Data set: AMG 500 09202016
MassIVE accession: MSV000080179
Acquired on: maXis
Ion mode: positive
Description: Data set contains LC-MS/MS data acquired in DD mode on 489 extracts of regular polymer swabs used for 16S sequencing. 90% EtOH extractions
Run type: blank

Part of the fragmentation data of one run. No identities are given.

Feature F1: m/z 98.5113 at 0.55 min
{96.009, 999}|{87.004, 428}|{90.946, 132}|{88.023, 104}|{95.011, 88}|{81.062, 51}

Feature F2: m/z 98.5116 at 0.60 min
{96.008, 999}|{87.003, 408}|{79.101, 122}|{95.010, 110}|{97.007, 96}|{88.023, 78}

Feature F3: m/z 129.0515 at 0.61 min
{129.052, 999}|{112.049, 148}|{111.042, 131}|{82.011, 122}|{111.081, 105}|{82.063, 95}|{83.088, 82}|{121.954, 82}

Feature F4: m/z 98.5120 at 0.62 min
{96.010, 999}|{87.005, 391}|{88.019, 95}

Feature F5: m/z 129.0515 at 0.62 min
{129.051, 999}|{123.024, 244}|{101.939, 112}|{79.051, 89}|{113.033, 82}|{127.031, 82}

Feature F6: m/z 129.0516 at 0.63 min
{129.052, 999}|{105.040, 71}|{110.101, 69}|{84.046, 60}|{97.027, 50}|{114.116, 49}

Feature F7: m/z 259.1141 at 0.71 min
{259.118, 999}|{93.075, 103}|{161.049, 77}|{223.888, 75}|{231.102, 67}|{134.042, 63}|{152.068, 62}|{129.091, 60}|{153.002, 56}|{181.102, 55}|{189.044, 55}|{252.961, 55}|{89.057, 50}|{231.903, 50}|{201.077, 48}|{148.990, 44}|{167.023, 41}|{236.879, 36}|{149.128, 34}|{101.057, 27}

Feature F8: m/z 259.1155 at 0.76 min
{259.115, 999}|{180.021, 70}|{197.131, 69}|{199.090, 64}|{230.249, 50}|{109.101, 44}|{118.151, 44}|{201.128, 42}|{216.196, 42}|{131.969, 41}|{183.020, 41}|{234.955, 40}|{257.091, 40}|{142.076, 36}|{132.956, 34}|{163.148, 33}|{189.161, 26}|{213.094, 21}

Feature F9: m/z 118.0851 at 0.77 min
{118.087, 999}|{114.511, 50}

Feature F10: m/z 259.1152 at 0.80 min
{259.115, 999}|{194.050, 95}|{158.011, 86}|{248.088, 83}|{111.953, 63}|{149.122, 60}|{187.033, 57}|{110.914, 56}|{201.045, 56}|{135.001, 54}|{143.106, 54}|{121.096, 53}|{191.003, 48}|{240.228, 38}|{97.102, 35}|{250.092, 35}|{158.846, 30}

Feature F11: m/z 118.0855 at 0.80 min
{118.085, 999}|{113.038, 138}

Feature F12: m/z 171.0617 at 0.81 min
{171.063, 999}|{102.969, 183}|{148.982, 100}|{84.959, 97}|{148.017, 92}|{147.997, 80}|{142.997, 67}|{153.008, 67}|{130.009, 60}|{146.996, 60}|{143.993, 57}|{109.957, 55}|{165.999, 53}|{88.951, 52}|{151.061, 47}|{109.099, 43}|{150.015, 43}|{143.091, 40}|{102.947, 33}

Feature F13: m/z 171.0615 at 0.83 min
{171.063, 999}|{109.100, 110}|{148.978, 89}|{144.081, 80}|{153.113, 70}|{138.991, 68}|{143.974, 58}|{125.070, 55}|{152.029, 55}|{102.949, 52}|{153.084, 52}|{111.073, 38}|{113.042, 33}

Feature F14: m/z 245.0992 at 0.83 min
{245.097, 999}|{183.179, 132}|{221.031, 121}|{155.050, 119}|{152.985, 116}|{207.060, 108}|{126.045, 103}|{149.096, 100}|{118.988, 71}|{136.971, 71}|{183.020, 63}

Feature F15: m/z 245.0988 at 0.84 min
{245.099, 999}|{172.948, 135}|{85.102, 75}|{209.036, 75}|{243.086, 73}|{83.084, 71}|{199.015, 68}|{137.133, 66}|{175.144, 49}|{226.212, 49}|{169.054, 41}

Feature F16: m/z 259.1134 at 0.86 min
{259.115, 999}|{126.043, 66}|{234.945, 49}|{79.055, 48}|{233.044, 48}|{119.975, 47}|{247.150, 46}|{83.086, 41}|{198.191, 39}|{257.259, 38}|{257.091, 21}

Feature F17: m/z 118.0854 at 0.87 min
{118.084, 999}|{96.993, 91}|{76.927, 82}

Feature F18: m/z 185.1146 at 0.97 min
{185.114, 999}|{95.082, 133}|{181.950, 119}|{131.972, 110}|{153.960, 95}|{147.051, 90}|{97.063, 88}|{81.068, 84}|{167.107, 82}|{160.978, 80}|{183.114, 71}|{166.124, 69}|{123.949, 68}|{132.972, 68}|{134.013, 68}|{83.084, 62}|{97.029, 60}|{117.977, 60}|{137.984, 60}|{123.972, 58}|{114.967, 55}|{127.107, 53}|{135.966, 49}|{136.122, 47}|{163.112, 47}|{174.986, 47}|{110.969, 46}|{179.953, 46}|{174.957, 44}|{115.963, 40}|{149.194, 38}|{138.050, 33}|{138.005, 29}|{170.982, 29}

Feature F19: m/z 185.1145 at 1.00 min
{185.114, 999}|{174.976, 166}|{181.951, 119}|{166.017, 92}|{139.075, 78}|{157.138, 78}|{125.056, 76}|{124.891, 68}|{148.057, 68}|{149.097, 62}|{131.971, 57}|{132.968, 49}|{103.938, 41}|{161.944, 33}

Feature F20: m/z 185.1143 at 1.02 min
{185.114, 999}|{179.975, 136}|{181.009, 134}|{115.962, 125}|{85.063, 89}|{116.970, 87}|{118.941, 87}|{154.969, 87}|{136.961, 85}|{160.966, 80}|{181.951, 80}|{90.943, 78}|{178.984, 78}|{117.979, 76}|{139.951, 73}|{163.939, 73}|{135.002, 67}|{162.974, 67}|{174.973, 67}|{141.950, 65}|{179.106, 65}|{98.969, 62}|{133.979, 62}|{148.119, 62}|{163.967, 62}|{179.025, 58}|{182.127, 53}|{125.988, 49}|{158.972, 42}|{156.973, 38}|{86.094, 33}

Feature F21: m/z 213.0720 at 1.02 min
{89.056, 999}|{195.122, 970}|{143.995, 668}|{201.915, 588}|{184.968, 580}|{138.997, 448}|{186.940, 338}|{107.070, 323}|{153.094, 279}|{84.957, 242}|{177.114, 220}|{162.002, 213}|{168.916, 213}|{95.084, 191}|{190.983, 184}|{121.098, 176}|{154.961, 154}|{204.945, 154}

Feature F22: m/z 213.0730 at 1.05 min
{190.963, 999}|{89.060, 860}|{195.123, 763}|{162.004, 708}|{196.130, 652}|{161.122, 638}|{200.134, 610}|{120.981, 541}|{188.918, 513}|{97.065, 500}|{92.899, 458}|{177.163, 458}|{196.079, 458}|{117.070, 444}|{206.990, 430}|{84.954, 416}|{151.093, 416}|{173.115, 388}|{100.968, 319}|{129.051, 319}|{195.098, 319}

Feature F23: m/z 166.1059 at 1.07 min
{84.958, 999}|{143.997, 304}|{149.081, 254}|{125.984, 194}|{90.946, 175}|{89.062, 167}|{162.003, 156}|{138.996, 152}|{156.067, 137}|{111.091, 91}|{87.040, 87}

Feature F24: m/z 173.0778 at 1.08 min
{173.077, 999}|{84.960, 151}|{150.016, 123}|{122.019, 48}|{103.052, 41}|{85.064, 36}|{91.050, 32}|{126.099, 32}|{109.100, 25}|{138.990, 20}

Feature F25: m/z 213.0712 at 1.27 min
{195.121, 999}|{213.070, 901}|{133.084, 464}|{120.980, 455}|{194.118, 446}|{147.941, 384}|{177.168, 366}|{205.043, 348}|{83.087, 330}|{152.060, 321}|{140.999, 312}|{159.115, 241}|{107.069, 232}|{109.102, 232}|{186.931, 223}|{172.991, 214}|{174.985, 125}|{185.011, 116}

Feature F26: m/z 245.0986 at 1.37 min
{245.097, 999}|{138.995, 140}|{201.142, 121}|{173.089, 90}|{176.149, 81}|{235.029, 81}|{176.025, 79}|{201.000, 48}

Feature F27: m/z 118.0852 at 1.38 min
{118.085, 999}|{75.044, 95}

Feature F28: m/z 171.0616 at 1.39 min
{171.061, 999}|{84.960, 80}|{143.997, 77}|{138.991, 71}|{111.084, 64}|{148.971, 64}|{109.099, 61}|{124.121, 57}|{74.972, 48}|{130.046, 48}|{162.011, 45}|{120.022, 41}|{143.011, 41}|{165.978, 39}|{102.970, 38}|{150.010, 27}|{122.013, 21}

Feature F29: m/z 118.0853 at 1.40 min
{118.086, 999}|{85.944, 38}

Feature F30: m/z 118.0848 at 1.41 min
{118.085, 999}|{112.951, 115}|{91.054, 86}

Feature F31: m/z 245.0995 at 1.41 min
{245.103, 999}|{134.007, 151}|{102.966, 131}|{214.027, 131}|{229.074, 131}|{164.986, 115}|{212.954, 115}|{226.217, 111}|{232.055, 102}|{149.002, 94}|{211.010, 70}|{177.007, 53}

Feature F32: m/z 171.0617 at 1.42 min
{171.062, 999}|{97.006, 102}|{99.044, 52}|{162.009, 49}|{107.084, 38}|{120.978, 38}|{84.959, 37}|{142.993, 37}|{126.945, 36}|{148.018, 34}|{123.957, 14}

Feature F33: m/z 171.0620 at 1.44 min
{171.063, 999}|{150.013, 122}|{153.084, 116}|{142.984, 79}|{88.954, 73}|{151.129, 66}|{84.937, 64}|{131.948, 56}|{109.960, 54}|{149.960, 52}|{148.016, 46}|{111.081, 42}

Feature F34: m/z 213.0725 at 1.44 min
{195.121, 999}|{213.071, 934}|{162.008, 322}|{150.912, 289}|{151.099, 284}|{84.958, 246}|{127.033, 224}|{133.083, 213}|{203.938, 197}|{125.950, 175}|{131.929, 158}|{102.972, 147}|{125.985, 142}|{194.990, 126}|{89.062, 115}|{204.945, 115}|{195.072, 98}

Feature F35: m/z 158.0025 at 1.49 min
{124.999, 999}|{106.986, 268}|{146.961, 255}|{143.010, 248}|{78.995, 182}|{97.007, 165}|{79.053, 116}|{152.999, 116}|{153.958, 112}|{95.085, 106}|{158.004, 99}|{84.958, 93}|{131.976, 93}|{89.937, 83}|{97.064, 76}|{135.943, 69}|{149.034, 66}|{113.963, 63}

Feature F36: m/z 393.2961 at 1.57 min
{393.299, 999}|{149.022, 443}|{273.108, 110}|{291.209, 82}|{319.200, 80}|{103.075, 78}|{313.212, 76}|{381.177, 76}|{237.008, 63}|{376.932, 58}|{391.288, 58}|{255.052, 56}|{332.295, 56}|{385.969, 56}|{348.184, 52}|{222.010, 48}|{380.813, 48}|{199.173, 43}|{347.153, 43}|{167.028, 41}|{187.027, 41}|{364.253, 41}|{357.230, 39}|{322.786, 32}

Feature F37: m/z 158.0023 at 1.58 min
{125.000, 999}|{146.960, 513}|{106.992, 332}|{97.008, 261}|{133.981, 225}|{153.952, 218}|{158.003, 181}|{78.995, 137}|{128.948, 134}|{154.005, 134}|{113.959, 124}|{154.110, 117}|{95.081, 107}|{141.090, 94}|{152.994, 94}|{126.954, 87}|{143.010, 87}|{154.162, 87}|{96.968, 80}|{115.016, 80}|{123.078, 77}|{126.854, 70}|{148.011, 37}

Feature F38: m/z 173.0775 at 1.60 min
{173.077, 999}|{84.958, 111}|{150.018, 101}|{122.016, 52}|{136.986, 48}|{109.098, 47}|{155.104, 46}|{125.101, 44}|{154.118, 44}|{134.973, 42}|{154.904, 42}|{143.996, 39}|{148.974, 39}|{171.069, 39}|{170.959, 38}|{127.031, 37}|{85.062, 36}|{85.098, 36}|{166.982, 35}|{137.964, 32}

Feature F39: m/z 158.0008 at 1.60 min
{125.001, 999}|{146.959, 335}|{128.948, 295}|{153.953, 295}|{158.001, 238}|{95.052, 133}|{131.002, 128}|{107.067, 122}|{116.984, 122}|{133.949, 119}|{134.987, 114}|{89.942, 108}|{97.006, 105}|{156.039, 105}|{135.991, 102}|{78.996, 79}|{140.956, 74}|{143.000, 68}|{125.958, 62}|{135.938, 45}

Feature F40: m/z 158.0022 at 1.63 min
{125.002, 999}|{106.990, 392}|{97.005, 327}|{146.961, 207}|{143.007, 202}|{153.953, 172}|{158.005, 140}|{128.949, 132}|{90.951, 112}|{93.071, 112}|{125.039, 92}|{142.983, 87}|{106.937, 80}|{135.009, 80}|{140.106, 80}|{92.948, 77}|{126.954, 77}|{151.959, 72}|{131.971, 67}|{148.019, 65}|{115.960, 47}
